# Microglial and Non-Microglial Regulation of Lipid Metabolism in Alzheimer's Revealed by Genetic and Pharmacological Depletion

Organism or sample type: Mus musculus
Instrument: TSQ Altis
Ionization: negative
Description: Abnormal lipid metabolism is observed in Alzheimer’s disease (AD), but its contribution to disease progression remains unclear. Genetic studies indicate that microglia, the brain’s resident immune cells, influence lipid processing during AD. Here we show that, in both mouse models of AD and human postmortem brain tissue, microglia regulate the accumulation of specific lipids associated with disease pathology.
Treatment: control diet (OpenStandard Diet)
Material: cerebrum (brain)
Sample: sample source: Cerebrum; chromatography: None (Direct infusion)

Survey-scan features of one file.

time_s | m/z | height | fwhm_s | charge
18 | 514.3 | 7.1e4 | 8 | -
18 | 587.6 | 5.4e4 | 8 | -
18 | 914.6 | 5.0e4 | 4 | -
18 | 730.2 | 4.9e4 | 12 | -
18 | 554.1 | 4.6e4 | 7 | -
18 | 501.4 | 4.3e4 | 5 | -
18 | 690.4 | 4.0e4 | 7 | -
18 | 968.3 | 4.0e4 | 3 | -
18 | 735.3 | 3.9e4 | 6 | -
18 | 664.9 | 3.8e4 | 4 | -
18 | 916.5 | 3.7e4 | 5 | -
18 | 972.1 | 3.7e4 | 4 | 1
18 | 704.4 | 3.6e4 | 3 | -
18 | 732.7 | 3.6e4 | 12 | -
18 | 640.0 | 3.6e4 | 4 | -
18 | 670.0 | 3.5e4 | 4 | -
18 | 990.9 | 3.5e4 | 3 | 1
18 | 994.4 | 3.3e4 | 4 | -
18 | 930.7 | 3.3e4 | 5 | -
18 | 989.4 | 3.1e4 | 6 | -
18 | 556.1 | 2.9e4 | 3 | -
18 | 903.9 | 2.5e4 | 3 | -
18 | 943.4 | 2.5e4 | 4 | -
18 | 978.3 | 2.1e4 | 5 | -
19 | 792.6 | 3.4e5 | 4 | -
19 | 762.6 | 3.2e5 | 4 | -
19 | 747.5 | 2.5e5 | 11 | -
19 | 772.6 | 1.9e5 | 4 | -
19 | 751.5 | 1.5e5 | 8 | 1
19 | 591.6 | 8.4e4 | 5 | -
19 | 579.1 | 6.3e4 | 12 | -
19 | 759.8 | 6.2e4 | 18 | -
19 | 713.4 | 5.5e4 | 3 | -
19 | 618.9 | 5.4e4 | 6 | -
19 | 942.8 | 5.1e4 | 8 | -
19 | 507.4 | 4.8e4 | 10 | -
19 | 630.1 | 4.4e4 | 4 | -
19 | 874.1 | 4.3e4 | 9 | -
19 | 508.5 | 4.0e4 | 4 | -
19 | 637.4 | 3.8e4 | 9 | -
19 | 855.3 | 3.6e4 | 6 | -
19 | 938.0 | 2.8e4 | 9 | -
19 | 934.2 | 2.8e4 | 7 | -
19 | 779.5 | 1.6e5 | 7 | -
19 | 844.7 | 1.3e5 | 13 | -
19 | 753.6 | 1.3e5 | 9 | -
19 | 727.6 | 9.4e4 | 14 | -
19 | 848.0 | 9.3e4 | 4 | -
19 | 546.8 | 8.7e4 | 5 | -
19 | 725.3 | 8.4e4 | 10 | -
19 | 891.9 | 8.3e4 | 5 | -
19 | 858.5 | 7.5e4 | 8 | -
19 | 545.8 | 7.2e4 | 11 | -
19 | 531.1 | 6.9e4 | 4 | -
19 | 760.5 | 6.1e4 | 10 | -
19 | 628.4 | 6.1e4 | 3 | -
19 | 730.7 | 6.0e4 | 14 | -
19 | 676.0 | 5.9e4 | 9 | -
19 | 939.4 | 5.2e4 | 3 | -
19 | 598.9 | 4.6e4 | 4 | -
19 | 893.6 | 4.3e4 | 13 | -
19 | 645.1 | 3.7e4 | 3 | -
19 | 948.3 | 3.7e4 | 6 | -
19 | 661.0 | 3.6e4 | 10 | -
19 | 962.2 | 3.6e4 | 4 | -
19 | 966.8 | 3.6e4 | 4 | -
19 | 984.4 | 3.6e4 | 7 | -
19 | 983.4 | 3.5e4 | 4 | -
19 | 872.3 | 3.0e4 | 7 | -
20 | 684.5 | 1.5e5 | 2 | -
20 | 849.6 | 1.1e5 | 14 | -
20 | 887.6 | 8.9e4 | 8 | -
20 | 723.5 | 7.9e4 | 3 | -
20 | 619.4 | 7.9e4 | 5 | -
20 | 800.7 | 7.5e4 | 7 | -
20 | 641.6 | 7.5e4 | 2 | -
20 | 926.6 | 7.3e4 | 2 | 1
20 | 799.6 | 7.0e4 | 4 | -
20 | 602.6 | 6.8e4 | 7 | -
20 | 647.5 | 6.2e4 | 3 | -
20 | 663.2 | 6.1e4 | 2 | -
20 | 680.7 | 6.1e4 | 3 | -
20 | 804.2 | 5.8e4 | 4 | -
20 | 588.5 | 5.7e4 | 4 | -
20 | 562.8 | 5.6e4 | 7 | -
20 | 688.9 | 5.6e4 | 4 | -
20 | 503.1 | 5.5e4 | 15 | -
20 | 736.0 | 5.2e4 | 7 | -
20 | 627.7 | 5.0e4 | 7 | -
20 | 703.9 | 5.0e4 | 3 | -
20 | 926.1 | 5.0e4 | 5 | 1
20 | 856.4 | 4.9e4 | 2 | -
20 | 882.2 | 4.3e4 | 4 | -
20 | 707.3 | 4.3e4 | 5 | -
20 | 989.7 | 4.3e4 | 4 | -
20 | 902.6 | 4.2e4 | 2 | -
20 | 530.0 | 4.0e4 | 5 | -
20 | 732.0 | 3.6e4 | 4 | -
20 | 929.5 | 3.5e4 | 3 | -
20 | 656.5 | 3.5e4 | 7 | -
20 | 790.6 | 1.1e6 | 4 | -
20 | 810.6 | 1.6e5 | 12 | -
20 | 832.6 | 1.6e5 | 12 | -
20 | 822.5 | 1.6e5 | 2 | 1
20 | 738.5 | 1.3e5 | 6 | -
20 | 694.5 | 1.2e5 | 5 | 1
20 | 816.6 | 9.4e4 | 7 | -
20 | 701.5 | 8.4e4 | 10 | -
20 | 769.6 | 7.9e4 | 8 | -
20 | 572.7 | 6.9e4 | 8 | -
20 | 613.1 | 6.9e4 | 4 | -
20 | 826.6 | 6.7e4 | 13 | -
20 | 733.4 | 5.5e4 | 6 | -
20 | 592.7 | 5.4e4 | 5 | -
20 | 502.8 | 5.4e4 | 3 | -
20 | 698.1 | 5.3e4 | 8 | -
20 | 529.0 | 5.3e4 | 7 | -
20 | 831.3 | 4.8e4 | 3 | -
20 | 573.9 | 4.7e4 | 6 | -
20 | 505.0 | 4.6e4 | 6 | -
20 | 956.8 | 4.4e4 | 3 | -
20 | 706.4 | 4.3e4 | 8 | -
20 | 971.1 | 4.0e4 | 3 | -
20 | 802.1 | 3.8e4 | 2 | -
20 | 653.0 | 3.7e4 | 8 | -
20 | 691.4 | 3.4e4 | 8 | -
20 | 920.6 | 2.7e4 | 7 | -
20 | 829.9 | 2.6e4 | 4 | -
21 | 840.6 | 2.7e5 | 4 | -
21 | 761.9 | 1.4e5 | 5 | -
21 | 743.5 | 7.4e4 | 11 | -
21 | 757.4 | 6.8e4 | 4 | -
21 | 702.3 | 6.7e4 | 5 | -
21 | 853.1 | 6.7e4 | 5 | -
21 | 597.8 | 6.1e4 | 8 | -
21 | 908.8 | 5.7e4 | 3 | -
21 | 593.9 | 5.1e4 | 3 | -
21 | 878.7 | 5.1e4 | 12 | -
21 | 551.4 | 4.8e4 | 5 | -
21 | 500.4 | 4.5e4 | 4 | -
21 | 573.2 | 4.3e4 | 5 | -
21 | 857.0 | 4.2e4 | 5 | -
21 | 712.0 | 4.1e4 | 4 | -
21 | 987.0 | 3.8e4 | 5 | -
21 | 649.6 | 3.7e4 | 9 | -
21 | 896.8 | 3.6e4 | 7 | -
21 | 964.1 | 3.6e4 | 5 | -
21 | 662.5 | 2.6e4 | 5 | -
21 | 972.5 | 2.3e4 | 3 | -
21 | 923.3 | 1.9e4 | 3 | -
21 | 778.6 | 2.8e5 | 6 | -
21 | 806.6 | 9.7e4 | 4 | -
21 | 809.6 | 9.5e4 | 13 | -
21 | 515.1 | 7.6e4 | 6 | -
21 | 568.8 | 6.7e4 | 8 | -
21 | 881.6 | 5.3e4 | 9 | -
21 | 575.4 | 5.1e4 | 5 | -
21 | 938.7 | 4.9e4 | 4 | 1
21 | 923.9 | 4.9e4 | 4 | -
21 | 536.6 | 4.8e4 | 4 | -
21 | 952.5 | 4.6e4 | 4 | -
21 | 867.3 | 4.4e4 | 3 | -
21 | 931.6 | 4.2e4 | 4 | -
21 | 962.6 | 4.1e4 | 6 | 1
21 | 997.9 | 4.1e4 | 4 | 1
21 | 959.1 | 4.0e4 | 6 | 1
21 | 633.4 | 3.9e4 | 11 | -
21 | 915.6 | 3.3e4 | 2 | -
21 | 944.9 | 2.9e4 | 4 | -
21 | 876.0 | 2.8e4 | 3 | -
22 | 754.6 | 1.3e5 | 2 | -
22 | 693.8 | 1.1e5 | 5 | -
22 | 765.6 | 9.9e4 | 14 | -
22 | 810.1 | 9.1e4 | 6 | -
22 | 657.4 | 7.4e4 | 2 | -
22 | 987.9 | 7.4e4 | 4 | 1
22 | 770.3 | 6.8e4 | 3 | -
22 | 644.4 | 5.7e4 | 3 | -
22 | 705.1 | 5.4e4 | 17 | -
22 | 909.7 | 5.4e4 | 4 | 1
22 | 737.2 | 4.5e4 | 4 | -
22 | 639.1 | 4.4e4 | 5 | -
22 | 521.1 | 4.2e4 | 4 | -
22 | 508.0 | 3.6e4 | 4 | -
22 | 985.6 | 3.6e4 | 4 | -
22 | 942.3 | 3.4e4 | 6 | -
22 | 542.3 | 3.4e4 | 4 | -
22 | 900.7 | 3.3e4 | 14 | -
22 | 549.4 | 3.1e4 | 3 | -
22 | 944.0 | 3.0e4 | 4 | -
22 | 979.6 | 3.0e4 | 5 | -
22 | 932.3 | 2.9e4 | 5 | -
22 | 824.6 | 1.5e5 | 14 | -
22 | 742.6 | 1.2e5 | 7 | -
22 | 802.7 | 8.2e4 | 4 | -
22 | 543.8 | 7.5e4 | 3 | -
22 | 607.5 | 6.5e4 | 2 | -
22 | 629.3 | 5.7e4 | 3 | -
22 | 912.1 | 4.9e4 | 4 | -
22 | 654.2 | 4.6e4 | 4 | -
22 | 613.9 | 4.3e4 | 4 | -
22 | 877.8 | 4.3e4 | 3 | -
22 | 966.6 | 3.7e4 | 3 | -
22 | 992.9 | 3.5e4 | 9 | 1
22 | 594.5 | 2.8e4 | 3 | -
22 | 957.5 | 2.6e4 | 6 | -
22 | 977.9 | 2.4e4 | 4 | -
23 | 686.5 | 9.3e5 | 3 | 1
23 | 888.7 | 2.3e5 | 10 | -
23 | 679.5 | 2.1e5 | 9 | -
23 | 883.6 | 1.2e5 | 3 | -
23 | 818.6 | 1.1e5 | 6 | -
23 | 598.5 | 7.6e4 | 10 | -
23 | 604.9 | 7.1e4 | 2 | -
23 | 882.6 | 6.2e4 | 3 | -
23 | 905.7 | 5.4e4 | 2 | -
23 | 880.6 | 5.0e4 | 14 | -
23 | 696.8 | 4.9e4 | 5 | -
23 | 597.0 | 4.7e4 | 3 | -
23 | 879.6 | 4.7e4 | 14 | -
23 | 587.3 | 4.7e4 | 5 | -
23 | 608.4 | 4.4e4 | 7 | -
23 | 589.9 | 4.2e4 | 4 | -
23 | 953.9 | 3.8e4 | 5 | -
23 | 974.2 | 3.8e4 | 9 | -
23 | 901.6 | 3.6e4 | 3 | -
23 | 649.1 | 3.4e4 | 5 | -
23 | 975.6 | 3.1e4 | 7 | -
23 | 667.3 | 2.7e4 | 5 | -
23 | 932.8 | 2.4e4 | 2 | -
23 | 737.7 | 1.2e5 | 7 | -
23 | 709.4 | 9.6e4 | 7 | -
23 | 721.5 | 8.0e4 | 7 | -
23 | 501.8 | 6.7e4 | 5 | -
23 | 642.6 | 6.3e4 | 4 | -
23 | 509.1 | 6.2e4 | 10 | -
23 | 935.7 | 6.2e4 | 3 | -
23 | 584.1 | 5.9e4 | 3 | -
23 | 783.1 | 5.1e4 | 3 | -
23 | 626.1 | 4.7e4 | 9 | -
23 | 511.6 | 4.7e4 | 10 | -
23 | 695.8 | 4.6e4 | 3 | -
23 | 975.1 | 4.5e4 | 2 | -
23 | 713.4 | 4.5e4 | 7 | -
23 | 697.5 | 4.3e4 | 2 | -
23 | 596.4 | 4.2e4 | 9 | -
23 | 610.3 | 4.1e4 | 9 | -
23 | 646.6 | 3.9e4 | 3 | -
23 | 922.4 | 3.7e4 | 6 | -
23 | 969.0 | 3.5e4 | 7 | 1
23 | 917.1 | 2.9e4 | 2 | -
24 | 812.4 | 1.1e5 | 3 | -
24 | 646.2 | 5.3e4 | 4 | -
24 | 650.4 | 5.3e4 | 5 | -
24 | 695.2 | 4.5e4 | 7 | -
24 | 997.3 | 3.8e4 | 9 | -
24 | 572.4 | 2.9e4 | 3 | -
25 | 680.4 | 1.5e5 | 4 | -
25 | 682.4 | 1.0e5 | 3 | -
25 | 563.2 | 7.5e4 | 3 | -
25 | 544.8 | 7.1e4 | 7 | -
25 | 617.4 | 7.0e4 | 7 | -
25 | 645.3 | 6.3e4 | 4 | -
25 | 618.1 | 5.6e4 | 7 | -
25 | 691.0 | 4.8e4 | 5 | -
25 | 520.5 | 4.8e4 | 4 | -
25 | 517.6 | 4.2e4 | 8 | -
25 | 944.5 | 3.1e4 | 4 | -
25 | 936.5 | 2.7e4 | 6 | -
25 | 768.3 | 8.4e4 | 5 | -
25 | 532.9 | 8.2e4 | 8 | -
25 | 749.9 | 7.6e4 | 3 | -
25 | 879.7 | 7.0e4 | 3 | -
25 | 533.9 | 6.9e4 | 6 | -
25 | 550.9 | 6.7e4 | 3 | -
25 | 651.7 | 6.5e4 | 3 | 1
25 | 538.0 | 6.4e4 | 3 | -
25 | 785.2 | 6.2e4 | 3 | -
25 | 668.9 | 6.1e4 | 3 | -
25 | 759.0 | 5.8e4 | 10 | -
25 | 570.3 | 5.6e4 | 3 | -
25 | 538.9 | 5.6e4 | 10 | -
25 | 628.9 | 5.0e4 | 3 | -
25 | 672.6 | 5.0e4 | 4 | -
25 | 972.0 | 4.9e4 | 7 | -
25 | 874.6 | 4.8e4 | 4 | -
25 | 667.0 | 4.5e4 | 6 | -
25 | 602.0 | 4.4e4 | 9 | -
25 | 907.0 | 4.0e4 | 5 | -
25 | 549.8 | 4.0e4 | 6 | -
25 | 575.0 | 3.8e4 | 4 | -
25 | 581.8 | 3.8e4 | 4 | -
25 | 562.1 | 3.6e4 | 4 | -
25 | 671.3 | 3.4e4 | 3 | -
25 | 951.8 | 3.2e4 | 5 | -
25 | 930.3 | 3.1e4 | 9 | 1
25 | 919.6 | 3.0e4 | 6 | -
26 | 830.6 | 8.1e4 | 4 | -
26 | 629.7 | 6.2e4 | 3 | -
26 | 683.0 | 6.1e4 | 9 | -
26 | 594.8 | 5.6e4 | 9 | -
26 | 925.4 | 5.5e4 | 3 | -
26 | 605.4 | 5.3e4 | 3 | -
26 | 611.0 | 5.3e4 | 3 | -
26 | 526.3 | 5.3e4 | 5 | -
26 | 534.7 | 5.3e4 | 8 | -
26 | 529.9 | 4.9e4 | 2 | -
26 | 658.0 | 4.9e4 | 6 | -
26 | 575.9 | 4.7e4 | 4 | -
26 | 940.3 | 4.2e4 | 3 | -
26 | 979.6 | 3.8e4 | 4 | -
26 | 855.0 | 3.8e4 | 3 | -
26 | 856.7 | 3.7e4 | 2 | -
26 | 585.6 | 3.5e4 | 4 | -
26 | 932.8 | 3.5e4 | 3 | -
26 | 898.0 | 3.3e4 | 3 | -
26 | 644.8 | 3.1e4 | 8 | -
26 | 974.6 | 2.8e4 | 4 | -
26 | 963.4 | 2.0e4 | 5 | -
26 | 730.5 | 1.0e5 | 4 | -
26 | 863.7 | 7.9e4 | 6 | -
26 | 864.8 | 7.6e4 | 3 | -
26 | 729.5 | 7.5e4 | 5 | -
26 | 716.6 | 6.9e4 | 5 | -
26 | 725.2 | 6.9e4 | 2 | -
26 | 505.5 | 6.6e4 | 3 | -
26 | 804.6 | 5.8e4 | 4 | -
26 | 703.1 | 5.4e4 | 11 | -
26 | 677.1 | 5.0e4 | 5 | -
26 | 512.1 | 4.7e4 | 4 | -
26 | 567.5 | 4.2e4 | 3 | -
26 | 677.5 | 4.0e4 | 2 | -
26 | 945.0 | 2.2e4 | 4 | -
27 | 790.6 | 7.9e5 | 5 | -
27 | 820.6 | 1.2e5 | 5 | -
27 | 557.1 | 6.8e4 | 5 | -
27 | 648.9 | 6.6e4 | 6 | -
27 | 647.1 | 6.2e4 | 3 | -
27 | 743.5 | 5.9e4 | 6 | -
27 | 613.1 | 5.0e4 | 3 | -
27 | 715.6 | 4.7e4 | 3 | -
27 | 594.4 | 4.7e4 | 4 | -
27 | 899.4 | 4.4e4 | 3 | -
27 | 632.5 | 4.4e4 | 3 | -
27 | 900.8 | 4.3e4 | 4 | -
27 | 657.0 | 4.0e4 | 4 | -
27 | 973.7 | 2.7e4 | 4 | -
27 | 835.6 | 5.4e5 | 6 | -
27 | 885.6 | 5.3e5 | 6 | -
27 | 726.5 | 2.4e5 | 5 | -
27 | 756.7 | 6.5e4 | 4 | -
27 | 812.8 | 6.1e4 | 4 | -
27 | 755.1 | 5.9e4 | 5 | -
27 | 712.7 | 5.9e4 | 3 | -
27 | 906.7 | 5.2e4 | 3 | -
27 | 705.7 | 4.7e4 | 3 | -
27 | 623.9 | 4.6e4 | 7 | -
27 | 910.2 | 4.3e4 | 4 | -
27 | 951.2 | 4.1e4 | 5 | -
27 | 690.7 | 3.7e4 | 6 | -
27 | 905.8 | 3.5e4 | 3 | -
27 | 920.3 | 3.0e4 | 3 | -
28 | 686.5 | 8.8e5 | 5 | 1
28 | 673.4 | 8.7e4 | 5 | -
28 | 598.9 | 6.8e4 | 3 | -
28 | 960.5 | 5.9e4 | 2 | -
28 | 642.6 | 4.8e4 | 2 | -
28 | 543.5 | 4.6e4 | 2 | -
28 | 690.1 | 4.4e4 | 9 | -
28 | 621.8 | 3.8e4 | 6 | -
28 | 984.9 | 3.6e4 | 3 | -
28 | 941.4 | 3.1e4 | 2 | -
28 | 948.9 | 3.0e4 | 4 | -
28 | 766.6 | 8.1e5 | 3 | 1
28 | 750.6 | 4.3e5 | 7 | 1
28 | 746.6 | 3.5e5 | 5 | -
28 | 748.6 | 3.2e5 | 5 | -
28 | 968.3 | 6.5e4 | 2 | -
28 | 533.4 | 6.5e4 | 4 | -
28 | 674.9 | 6.3e4 | 2 | -
28 | 714.3 | 6.1e4 | 5 | -
28 | 699.6 | 6.0e4 | 4 | -
28 | 950.7 | 5.8e4 | 5 | -
28 | 611.8 | 4.7e4 | 6 | -
28 | 956.9 | 2.6e4 | 6 | -
29 | 678.5 | 3.8e5 | 5 | -
29 | 722.6 | 9.9e4 | 5 | -
29 | 723.6 | 7.6e4 | 5 | -
29 | 545.3 | 7.2e4 | 7 | -
29 | 681.5 | 6.2e4 | 3 | -
29 | 669.1 | 5.7e4 | 3 | -
29 | 755.7 | 5.7e4 | 5 | -
29 | 656.3 | 2.5e4 | 5 | -
29 | 939.7 | 1.9e4 | 3 | -
29 | 833.6 | 2.5e5 | 5 | -
29 | 721.6 | 9.2e4 | 2 | -
29 | 720.6 | 6.0e4 | 6 | -
29 | 692.5 | 5.6e4 | 3 | -
29 | 550.4 | 4.0e4 | 4 | -
29 | 975.8 | 3.0e4 | 4 | -
